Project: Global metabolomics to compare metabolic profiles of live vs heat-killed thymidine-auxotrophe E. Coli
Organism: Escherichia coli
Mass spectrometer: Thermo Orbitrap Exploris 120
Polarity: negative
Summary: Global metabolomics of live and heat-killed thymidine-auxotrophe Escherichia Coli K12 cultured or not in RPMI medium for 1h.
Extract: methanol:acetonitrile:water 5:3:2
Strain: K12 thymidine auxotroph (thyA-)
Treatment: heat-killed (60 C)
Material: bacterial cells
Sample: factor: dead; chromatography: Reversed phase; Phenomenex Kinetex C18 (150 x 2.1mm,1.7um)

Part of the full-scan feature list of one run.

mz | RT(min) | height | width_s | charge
78.919 | 0.56 | 8.8e5 | 2 | -
163.840 | 0.56 | 3.8e6 | 1 | -
145.963 | 0.56 | 1.9e6 | 1 | -
176.936 | 0.56 | 1.3e6 | 1 | -
196.895 | 0.56 | 6.9e6 | 2 | -
194.946 | 0.56 | 3.1e6 | 1 | -
189.864 | 0.56 | 8.9e5 | 1 | -
92.928 | 0.56 | 7.6e5 | 1 | -
96.970 | 0.57 | 3.4e7 | 1 | -
134.895 | 0.57 | 1.1e7 | 2 | -
132.946 | 0.57 | 1.0e7 | 1 | -
134.943 | 0.57 | 3.9e6 | 1 | -
78.959 | 0.57 | 3.7e6 | 1 | -
176.936 | 0.57 | 2.9e6 | 1 | -
174.947 | 0.57 | 1.8e6 | 1 | -
188.866 | 0.57 | 1.5e6 | 1 | -
225.841 | 0.57 | 1.1e6 | 1 | -
160.842 | 0.57 | 1.0e6 | 1 | -
227.838 | 0.57 | 8.8e5 | 1 | -
163.840 | 0.57 | 1.2e7 | 2 | -
165.837 | 0.57 | 1.2e7 | 2 | -
162.842 | 0.57 | 7.7e6 | 2 | 1
167.834 | 0.57 | 4.0e6 | 2 | -
166.835 | 0.57 | 2.5e6 | 2 | -
199.805 | 0.57 | 1.5e6 | 2 | 1
168.832 | 0.57 | 1.2e6 | 2 | -
92.928 | 0.57 | 1.1e6 | 1 | -
166.837 | 0.57 | 1.0e6 | 2 | -
189.864 | 0.57 | 9.8e5 | 1 | -
136.892 | 0.58 | 3.5e6 | 3 | -
195.811 | 0.58 | 2.7e6 | 2 | -
145.963 | 0.58 | 1.8e6 | 1 | 1
135.895 | 0.58 | 1.3e6 | 3 | 1
78.919 | 0.58 | 1.1e6 | 4 | -
80.917 | 0.58 | 1.0e6 | 4 | -
134.895 | 0.59 | 9.8e6 | 2 | -
197.808 | 0.60 | 3.8e6 | 3 | 1
304.034 | 0.60 | 2.6e6 | 1 | 1
127.001 | 0.61 | 3.2e6 | 1 | -
112.986 | 0.61 | 9.8e5 | 1 | -
217.048 | 0.61 | 4.3e6 | 1 | 1
102.957 | 0.61 | 1.2e6 | 1 | -
116.972 | 0.61 | 1.2e6 | 1 | -
181.072 | 0.62 | 1.8e7 | 1 | 1
141.017 | 0.62 | 4.2e7 | 1 | 1
127.001 | 0.62 | 2.1e7 | 4 | 1
305.023 | 0.62 | 8.1e6 | 2 | 1
291.007 | 0.62 | 6.7e6 | 2 | 1
387.026 | 0.62 | 5.1e6 | 2 | 1
223.020 | 0.62 | 4.3e6 | 2 | 1
455.014 | 0.62 | 3.3e6 | 1 | 1
469.029 | 0.62 | 2.7e6 | 1 | 1
209.004 | 0.62 | 2.5e6 | 1 | 1
537.017 | 0.62 | 2.0e6 | 1 | 1
551.033 | 0.62 | 1.2e6 | 1 | 1
619.020 | 0.62 | 9.8e5 | 1 | 1
373.010 | 0.63 | 5.8e6 | 2 | 1
112.986 | 0.63 | 5.3e6 | 2 | 1
358.995 | 0.63 | 3.2e6 | 2 | 1
276.992 | 0.63 | 2.6e6 | 2 | 1
440.998 | 0.63 | 2.1e6 | 1 | 1
145.963 | 0.63 | 2.1e6 | 7 | -
523.001 | 0.63 | 1.5e6 | 1 | 1
344.979 | 0.63 | 1.1e6 | 2 | 1
605.004 | 0.63 | 9.6e5 | 1 | 1
426.982 | 0.63 | 8.7e5 | 2 | 1
331.000 | 0.63 | 8.3e5 | 5 | 1
344.040 | 0.65 | 4.0e6 | 1 | 1
366.022 | 0.65 | 9.4e5 | 1 | -
328.045 | 0.65 | 3.9e6 | 1 | -
112.986 | 0.66 | 4.2e6 | 4 | -
142.020 | 0.66 | 8.5e5 | 2 | -
80.917 | 0.67 | 9.7e5 | 6 | -
99.007 | 0.67 | 7.7e5 | 1 | -
130.944 | 0.68 | 7.8e5 | 3 | -
142.020 | 0.68 | 7.8e5 | 3 | -
141.017 | 0.69 | 1.1e7 | 3 | -
78.919 | 0.70 | 9.3e5 | 5 | -
99.006 | 0.70 | 9.1e5 | 6 | 1
160.936 | 0.72 | 8.0e5 | 2 | -
116.929 | 0.72 | 1.5e6 | 2 | -
112.986 | 0.73 | 1.2e6 | 2 | -
116.929 | 0.74 | 1.7e6 | 4 | -
194.906 | 0.74 | 7.9e5 | 3 | -
78.919 | 0.75 | 8.3e5 | 2 | -
78.919 | 0.77 | 8.2e5 | 2 | -
145.963 | 0.78 | 1.6e6 | 3 | -
80.917 | 0.78 | 8.6e5 | 4 | -
235.974 | 0.79 | 9.2e5 | 3 | -
78.919 | 0.79 | 7.9e5 | 2 | -
234.976 | 0.80 | 9.3e5 | 12 | -
78.919 | 0.81 | 8.1e5 | 2 | -
78.919 | 0.84 | 7.9e5 | 1 | -
145.963 | 0.85 | 1.6e6 | 1 | -
116.929 | 0.85 | 1.6e6 | 8 | -
145.963 | 0.88 | 1.6e6 | 2 | -
78.919 | 0.88 | 8.2e5 | 3 | -
234.976 | 0.89 | 1.0e6 | 5 | -
145.963 | 0.90 | 1.6e6 | 1 | -
80.917 | 0.90 | 8.7e5 | 3 | -
